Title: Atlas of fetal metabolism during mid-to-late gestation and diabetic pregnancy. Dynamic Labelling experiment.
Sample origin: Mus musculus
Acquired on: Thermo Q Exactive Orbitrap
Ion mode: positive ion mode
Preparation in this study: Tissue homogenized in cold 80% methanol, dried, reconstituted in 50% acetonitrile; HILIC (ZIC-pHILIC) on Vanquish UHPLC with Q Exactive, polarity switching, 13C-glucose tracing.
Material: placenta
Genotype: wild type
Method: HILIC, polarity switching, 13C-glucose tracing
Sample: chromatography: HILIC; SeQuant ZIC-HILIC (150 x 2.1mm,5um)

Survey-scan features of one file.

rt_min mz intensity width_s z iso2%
14.70 255.069 4.2e3 38 - -
14.70 261.159 4.1e3 81 - -
14.70 572.791 3.4e3 20 - -
14.70 440.838 3.2e3 40 - -
14.70 120.081 2.5e3 21 - -
14.76 296.051 1.8e4 68 - -
14.76 266.896 1.6e4 51 - -
14.76 362.022 1.3e4 68 - -
14.76 128.948 9.2e3 37 - -
14.76 322.879 7.2e3 48 - -
14.76 128.947 5.7e3 38 - -
14.76 488.809 4.5e3 37 - -
14.76 382.845 4.4e3 28 - -
14.76 288.896 4.2e3 24 - -
14.76 97.040 3.2e3 65 - -
14.81 186.912 3.1e4 58 - -
14.81 226.904 2.8e4 54 - -
14.81 529.924 6.8e3 37 - -
14.81 578.800 5.2e3 34 - -
14.81 238.180 4.4e3 192 - -
14.87 357.989 1.3e4 54 - -
14.87 412.869 5.3e3 37 - -
14.87 550.812 4.7e3 50 - -
14.87 277.179 4.6e3 151 - -
14.87 460.840 3.7e3 23 - -
14.87 130.123 3.7e3 138 - -
14.87 278.202 3.6e3 48 - -
14.93 573.950 6.8e3 37 - -
14.93 393.443 6.6e3 40 - -
14.93 388.851 6.3e3 54 - -
14.93 463.953 5.6e3 37 - -
14.93 351.452 4.4e3 37 - -
14.93 185.117 3.7e3 105 - -
14.98 250.891 3.2e4 54 - -
14.98 356.855 2.4e4 47 - -
14.98 467.987 9.1e3 47 - -
14.98 423.960 8.3e3 54 - -
14.98 404.434 6.0e3 33 - -
14.98 500.822 5.0e3 37 - -
14.98 551.968 3.9e3 27 - -
15.04 95.061 1.2e5 44 - -
15.04 88.076 1.0e5 64 - -
15.04 290.884 3.4e4 51 - -
15.04 112.109 8.6e3 47 - -
15.04 507.979 6.4e3 40 - -
15.04 584.801 5.7e3 43 - -
15.04 346.895 4.8e3 37 - -
15.04 613.943 4.6e3 27 - -
15.04 155.118 3.5e3 27 - -
15.04 418.856 3.1e3 27 - -
15.04 98.984 2.7e3 34 - -
15.09 402.015 6.8e3 68 - -
15.09 446.425 5.0e3 37 - -
15.09 569.916 4.9e3 30 - -
15.09 97.040 3.6e3 23 - -
15.09 541.398 3.4e3 20 - -
15.09 96.045 3.1e3 47 - -
15.15 109.101 5.0e4 27 - -
15.15 240.930 8.0e3 44 - -
15.15 674.746 6.5e3 40 - -
15.15 206.943 5.2e3 44 - -
15.15 284.920 5.1e3 41 - -
15.15 600.780 4.6e3 27 - -
15.15 206.067 4.3e3 78 - -
15.15 99.044 3.5e3 128 - -
15.21 180.964 2.6e4 71 - -
15.21 396.848 1.8e4 44 - -
15.21 286.928 1.6e4 51 - -
15.21 504.804 6.0e3 40 - -
15.21 352.899 5.9e3 33 - -
15.21 332.161 5.2e3 91 - -
15.21 262.912 5.1e3 34 - -
15.21 457.416 4.4e3 33 - -
15.21 546.802 4.3e3 27 - -
15.21 484.894 3.8e3 20 - -
15.26 398.840 1.2e4 40 - -
15.26 292.875 1.2e4 30 - -
15.26 608.775 7.9e3 44 - -
15.26 482.821 6.3e3 40 - -
15.26 478.838 5.8e3 27 - -
15.26 272.915 5.4e3 40 - -
15.26 530.407 5.1e3 37 - -
15.26 488.416 5.0e3 33 - -
15.26 605.371 4.3e3 20 - -
15.26 138.091 3.7e3 41 - -
15.26 714.766 3.6e3 20 - -
15.32 332.868 1.6e4 50 - -
15.32 438.832 6.9e3 44 - -
15.32 588.785 4.5e3 30 - -
15.32 133.097 3.6e3 20 - -
15.37 342.886 1.0e4 50 - -
15.37 146.165 7.5e3 632 - -
15.37 418.871 6.7e3 50 - -
15.37 484.841 5.5e3 68 - -
15.37 551.812 5.1e3 13 - -
15.37 157.122 3.9e3 40 - -
15.37 224.127 3.8e3 155 - -
15.43 592.802 9.1e4 37 1 25
15.43 477.846 1.3e4 27 - -
15.43 466.856 9.2e3 24 - -
